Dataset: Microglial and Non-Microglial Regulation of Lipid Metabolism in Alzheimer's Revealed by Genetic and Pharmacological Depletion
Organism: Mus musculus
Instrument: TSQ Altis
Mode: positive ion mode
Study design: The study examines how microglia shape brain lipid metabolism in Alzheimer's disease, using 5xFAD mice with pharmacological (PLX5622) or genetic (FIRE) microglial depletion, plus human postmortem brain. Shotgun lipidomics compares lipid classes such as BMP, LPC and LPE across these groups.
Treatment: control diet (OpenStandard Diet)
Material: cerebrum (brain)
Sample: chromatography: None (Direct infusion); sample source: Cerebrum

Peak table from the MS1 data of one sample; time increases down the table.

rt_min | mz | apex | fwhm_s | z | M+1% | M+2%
0.58 | 907.9 | 2.2e5 | 24 | - | - | -
0.58 | 876.6 | 2.1e5 | 6 | - | - | -
0.58 | 646.4 | 2.1e5 | 11 | - | - | -
0.58 | 965.6 | 2.1e5 | 17 | - | - | -
0.60 | 996.2 | 2.2e5 | 288 | - | - | -
0.60 | 938.9 | 2.1e5 | 23 | - | - | -
0.60 | 987.6 | 2.1e5 | 325 | - | - | -
0.60 | 923.3 | 1.9e5 | 8 | - | - | -
0.62 | 945.8 | 2.1e5 | 23 | - | - | -
0.62 | 674.7 | 2.0e5 | 7 | - | - | -
0.63 | 925.4 | 2.5e5 | 23 | - | - | -
0.63 | 991.9 | 2.4e5 | 292 | - | - | -
0.63 | 872.1 | 2.2e5 | 13 | - | - | -
0.63 | 528.5 | 2.0e5 | 7 | - | - | -
0.65 | 623.4 | 2.9e5 | 13 | - | - | -
0.65 | 717.1 | 2.8e5 | 12 | - | - | -
0.65 | 944.2 | 2.7e5 | 18 | - | - | -
0.65 | 642.6 | 2.7e5 | 266 | - | - | -
0.65 | 582.4 | 2.3e5 | 44 | - | - | -
0.65 | 869.5 | 2.3e5 | 6 | - | - | -
0.65 | 891.6 | 2.3e5 | 326 | - | - | -
0.65 | 893.0 | 2.0e5 | 10 | - | - | -
0.65 | 851.1 | 1.9e5 | 5 | - | - | -
0.67 | 578.9 | 2.7e5 | 12 | - | - | -
0.67 | 557.5 | 2.4e5 | 17 | - | - | -
0.67 | 986.3 | 2.1e5 | 32 | - | - | -
0.67 | 932.8 | 2.1e5 | 7 | - | - | -
0.67 | 922.1 | 2.0e5 | 15 | - | - | -
0.68 | 711.8 | 3.1e5 | 31 | - | - | -
0.68 | 844.7 | 2.9e5 | 17 | - | - | -
0.68 | 823.8 | 2.7e5 | 8 | - | - | -
0.68 | 570.5 | 2.4e5 | 23 | - | - | -
0.68 | 868.5 | 2.3e5 | 22 | - | - | -
0.68 | 677.7 | 2.3e5 | 30 | - | - | -
0.68 | 561.6 | 2.2e5 | 25 | - | - | -
0.68 | 983.0 | 2.1e5 | 25 | - | - | -
0.68 | 703.2 | 2.0e5 | 9 | - | - | -
0.68 | 641.4 | 2.0e5 | 13 | - | - | -
0.70 | 927.3 | 2.5e5 | 280 | - | - | -
0.70 | 553.5 | 2.5e5 | 22 | - | - | -
